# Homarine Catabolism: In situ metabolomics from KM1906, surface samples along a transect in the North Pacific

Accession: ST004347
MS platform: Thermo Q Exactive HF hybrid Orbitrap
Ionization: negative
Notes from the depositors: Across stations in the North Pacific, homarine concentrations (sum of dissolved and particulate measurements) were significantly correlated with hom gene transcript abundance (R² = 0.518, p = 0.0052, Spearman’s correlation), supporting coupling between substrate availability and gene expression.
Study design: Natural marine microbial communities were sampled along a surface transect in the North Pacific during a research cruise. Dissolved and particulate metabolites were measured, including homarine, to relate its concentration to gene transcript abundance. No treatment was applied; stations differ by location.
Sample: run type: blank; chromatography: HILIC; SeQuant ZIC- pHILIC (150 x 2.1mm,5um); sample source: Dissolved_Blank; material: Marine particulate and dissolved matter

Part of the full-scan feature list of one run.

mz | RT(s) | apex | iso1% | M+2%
109.040 | 1022 | 1.5e6 | - | -
107.035 | 1022 | 1.3e6 | - | -
83.024 | 1022 | 1.1e6 | - | -
132.056 | 1022 | 8.9e5 | - | -
68.013 | 1022 | 5.0e5 | - | -
65.013 | 1022 | 4.7e5 | - | -
148.051 | 1022 | 4.5e5 | - | -
105.045 | 1022 | 4.1e5 | - | -
82.029 | 1022 | 4.0e5 | - | -
131.035 | 1022 | 3.9e5 | - | -
121.051 | 1022 | 3.8e5 | - | -
122.035 | 1022 | 3.6e5 | - | -
163.062 | 1022 | 3.5e5 | - | -
130.040 | 1022 | 3.3e5 | - | -
118.040 | 1022 | 3.2e5 | - | -
61.987 | 1026 | 1.4e6 | - | -
116.927 | 1026 | 1.0e6 | - | -
162.959 | 1033 | 5.8e5 | - | -
68.013 | 1033 | 3.7e5 | - | -
213.074 | 1034 | 5.0e5 | - | -
211.911 | 1038 | 3.6e5 | - | -
61.017 | 1039 | 7.9e5 | - | -
61.987 | 1040 | 1.4e6 | - | -
116.927 | 1040 | 8.9e5 | - | -
228.932 | 1040 | 3.4e5 | - | -
213.074 | 1041 | 4.7e5 | - | -
96.976 | 1045 | 3.4e5 | - | -
61.987 | 1057 | 1.4e6 | - | -
116.927 | 1058 | 7.4e5 | - | -
214.080 | 1064 | 4.3e5 | - | -
271.865 | 1067 | 4.2e5 | - | -
61.018 | 1069 | 3.7e5 | - | -
238.892 | 1070 | 3.0e7 | 0 | 2
118.941 | 1070 | 2.2e6 | - | -
158.925 | 1070 | 1.9e6 | - | -
316.869 | 1070 | 7.7e5 | - | -
478.791 | 1070 | 6.3e5 | - | -
500.773 | 1070 | 4.9e5 | - | -
522.755 | 1070 | 4.0e5 | - | -
78.958 | 1070 | 3.8e5 | - | -
260.874 | 1071 | 2.7e6 | - | -
394.847 | 1071 | 4.8e5 | - | -
87.044 | 1071 | 4.7e5 | - | -
91.021 | 1071 | 3.8e5 | - | -
96.959 | 1072 | 1.1e6 | - | -
282.856 | 1072 | 8.3e5 | - | -
109.040 | 1073 | 9.4e5 | 7 | -
135.944 | 1075 | 4.5e5 | - | -
61.987 | 1078 | 1.3e6 | - | -
116.927 | 1080 | 7.1e5 | - | -
61.987 | 1082 | 1.4e6 | - | -
90.970 | 1085 | 4.9e5 | - | -
61.987 | 1086 | 1.4e6 | - | -
204.989 | 1088 | 3.4e5 | - | -
61.017 | 1095 | 3.4e5 | - | -
80.964 | 1098 | 6.9e5 | - | -
92.024 | 1098 | 3.5e5 | - | -
318.858 | 1101 | 5.4e5 | - | -
214.080 | 1101 | 5.2e5 | 9 | -
116.927 | 1102 | 6.7e5 | - | -
109.040 | 1105 | 1.4e6 | - | -
122.035 | 1105 | 3.9e5 | - | -
131.035 | 1105 | 3.5e5 | - | -
123.055 | 1105 | 3.3e5 | - | -
109.040 | 1110 | 1.2e6 | 9 | -
80.964 | 1111 | 6.2e5 | - | -
61.001 | 1112 | 3.3e5 | - | -
96.976 | 1112 | 3.3e5 | - | -
107.035 | 1115 | 1.5e6 | - | -
145.051 | 1115 | 6.4e5 | - | -
148.051 | 1115 | 6.1e5 | - | -
134.035 | 1115 | 4.7e5 | - | -
122.035 | 1115 | 4.7e5 | - | -
131.035 | 1115 | 4.3e5 | - | -
171.067 | 1115 | 3.6e5 | - | -
157.051 | 1115 | 3.4e5 | - | -
106.040 | 1116 | 4.9e6 | 6 | -
132.056 | 1116 | 1.2e6 | 7 | -
91.029 | 1116 | 8.6e5 | - | -
92.024 | 1116 | 5.3e5 | - | -
105.045 | 1116 | 4.6e5 | - | -
120.056 | 1116 | 4.3e5 | - | -
133.051 | 1116 | 3.7e5 | - | -
121.051 | 1116 | 3.7e5 | - | -
118.040 | 1116 | 3.7e5 | - | -
130.040 | 1116 | 3.7e5 | - | -
109.040 | 1117 | 1.6e6 | - | -
68.013 | 1118 | 7.3e5 | - | -
65.013 | 1118 | 6.6e5 | - | -
83.024 | 1119 | 1.6e6 | - | -
116.927 | 1121 | 6.2e5 | - | -
61.987 | 1122 | 1.4e6 | - | -
163.062 | 1125 | 4.3e5 | - | -
66.009 | 1128 | 4.1e5 | - | -
100.985 | 1135 | 4.4e5 | - | -
61.987 | 1139 | 1.4e6 | - | -
61.017 | 1142 | 5.8e5 | - | -
61.987 | 1144 | 1.4e6 | - | -
61.001 | 1145 | 3.5e5 | - | -
120.056 | 1148 | 4.9e5 | - | -
131.035 | 1148 | 4.1e5 | - | -
130.040 | 1148 | 3.5e5 | - | -
118.040 | 1148 | 3.3e5 | - | -
171.067 | 1148 | 3.3e5 | - | -
95.979 | 1149 | 4.8e5 | - | -
80.964 | 1152 | 6.7e5 | - | -
107.036 | 1153 | 8.5e5 | - | -
83.024 | 1155 | 2.1e6 | - | -
109.040 | 1155 | 2.0e6 | - | -
107.035 | 1155 | 1.8e6 | - | -
91.029 | 1155 | 1.3e6 | - | -
145.051 | 1155 | 9.2e5 | - | -
68.013 | 1155 | 8.8e5 | - | -
136.051 | 1155 | 8.3e5 | - | -
148.051 | 1155 | 7.4e5 | - | -
82.029 | 1155 | 7.0e5 | - | -
122.035 | 1155 | 6.1e5 | - | -
163.062 | 1155 | 5.8e5 | - | -
134.035 | 1155 | 5.4e5 | - | -
65.013 | 1155 | 5.3e5 | - | -
150.066 | 1155 | 4.9e5 | - | -
95.024 | 1155 | 4.7e5 | - | -
107.024 | 1155 | 4.5e5 | - | -
121.051 | 1155 | 4.4e5 | - | -
157.051 | 1155 | 4.1e5 | - | -
123.055 | 1155 | 4.0e5 | - | -
175.062 | 1155 | 3.8e5 | - | -
81.045 | 1155 | 3.7e5 | - | -
82.040 | 1155 | 3.6e5 | - | -
133.051 | 1155 | 3.6e5 | - | -
159.067 | 1155 | 3.5e5 | - | -
124.051 | 1155 | 3.5e5 | - | -
111.055 | 1155 | 3.4e5 | - | -
138.066 | 1155 | 3.3e5 | - | -
66.009 | 1155 | 3.3e5 | - | -
110.035 | 1160 | 3.7e5 | - | -
134.035 | 1160 | 3.7e5 | - | -
96.976 | 1164 | 3.4e5 | - | -
211.912 | 1164 | 3.3e5 | - | -
61.017 | 1165 | 4.7e5 | - | -
116.927 | 1166 | 5.8e5 | - | -
122.035 | 1166 | 3.5e5 | - | -
61.987 | 1168 | 1.3e6 | - | -
61.987 | 1172 | 1.4e6 | - | -
95.979 | 1179 | 4.7e5 | - | -
61.987 | 1181 | 1.3e6 | - | -
80.964 | 1189 | 5.9e5 | - | -
61.017 | 1191 | 6.1e5 | - | -
61.001 | 1191 | 3.9e5 | - | -
90.970 | 1196 | 5.3e5 | - | -
61.017 | 1197 | 4.0e5 | - | -
106.040 | 1199 | 4.7e6 | - | -
107.035 | 1199 | 1.3e6 | - | -
145.051 | 1199 | 6.5e5 | - | -
148.051 | 1199 | 5.1e5 | - | -
122.035 | 1199 | 4.2e5 | - | -
120.056 | 1199 | 4.1e5 | - | -
121.051 | 1199 | 3.8e5 | - | -
130.040 | 1199 | 3.5e5 | - | -
115.075 | 1200 | 4.1e5 | - | -
109.040 | 1206 | 1.5e6 | - | -
82.029 | 1206 | 4.4e5 | - | -
66.009 | 1206 | 3.5e5 | - | -
214.080 | 1207 | 4.2e5 | - | -
115.075 | 1212 | 4.2e5 | - | -
91.029 | 1215 | 8.1e5 | - | -
122.035 | 1218 | 3.7e5 | - | -
83.024 | 1219 | 1.3e6 | - | -
109.040 | 1219 | 1.2e6 | - | -
61.987 | 1220 | 1.3e6 | - | -
61.987 | 1228 | 1.3e6 | - | -
61.001 | 1235 | 3.3e5 | - | -
214.080 | 1244 | 4.4e5 | - | -
61.017 | 1246 | 7.0e5 | - | -
68.013 | 1246 | 6.6e5 | - | -
80.964 | 1250 | 5.7e5 | - | -
109.040 | 1252 | 1.6e6 | - | -
107.035 | 1252 | 1.5e6 | - | -
61.987 | 1252 | 1.4e6 | - | -
122.035 | 1252 | 5.0e5 | - | -
118.040 | 1252 | 3.7e5 | - | -
61.987 | 1256 | 1.3e6 | - | -
90.970 | 1256 | 5.4e5 | - | -
61.017 | 1259 | 5.5e5 | - | -
91.029 | 1260 | 7.8e5 | - | -
122.035 | 1260 | 5.5e5 | - | -
61.987 | 1266 | 1.3e6 | - | -
61.017 | 1268 | 6.0e5 | - | -
109.040 | 1271 | 1.7e6 | - | -
83.024 | 1271 | 1.5e6 | - | -
107.035 | 1271 | 1.4e6 | - | -
91.029 | 1271 | 9.4e5 | - | -
148.051 | 1271 | 5.8e5 | - | -
92.024 | 1271 | 5.7e5 | - | -
122.035 | 1271 | 5.5e5 | - | -
130.040 | 1271 | 4.0e5 | - | -
150.066 | 1271 | 3.8e5 | - | -
107.024 | 1271 | 3.4e5 | - | -
118.040 | 1271 | 3.3e5 | - | -
66.009 | 1271 | 3.3e5 | - | -
122.035 | 1289 | 4.1e5 | - | -
61.987 | 1293 | 1.3e6 | - | -
80.964 | 1294 | 6.2e5 | - | -
109.040 | 1295 | 2.2e6 | - | -
107.035 | 1295 | 2.0e6 | - | -
132.056 | 1295 | 1.3e6 | 8 | -
91.029 | 1295 | 1.1e6 | - | -
145.051 | 1295 | 9.4e5 | - | -
68.013 | 1295 | 7.9e5 | - | -
122.035 | 1295 | 7.6e5 | - | -
131.035 | 1295 | 5.0e5 | - | -
65.013 | 1295 | 4.9e5 | - | -
66.009 | 1295 | 4.1e5 | - | -
171.067 | 1295 | 3.6e5 | - | -
189.078 | 1295 | 3.5e5 | - | -
108.019 | 1295 | 3.4e5 | - | -
93.008 | 1295 | 3.2e5 | - | -
149.046 | 1295 | 3.2e5 | - | -
61.987 | 1298 | 1.3e6 | - | -
61.017 | 1298 | 6.6e5 | - | -
91.029 | 1298 | 7.7e5 | - | -
61.017 | 1299 | 3.3e5 | - | -
61.987 | 1308 | 1.2e6 | - | -
83.024 | 1308 | 1.1e6 | - | -
92.024 | 1313 | 4.4e5 | - | -
61.987 | 1315 | 1.4e6 | - | -
80.964 | 1315 | 6.3e5 | - | -
214.080 | 1315 | 4.7e5 | - | -
115.075 | 1315 | 3.8e5 | - | -
96.959 | 1315 | 3.7e5 | - | -
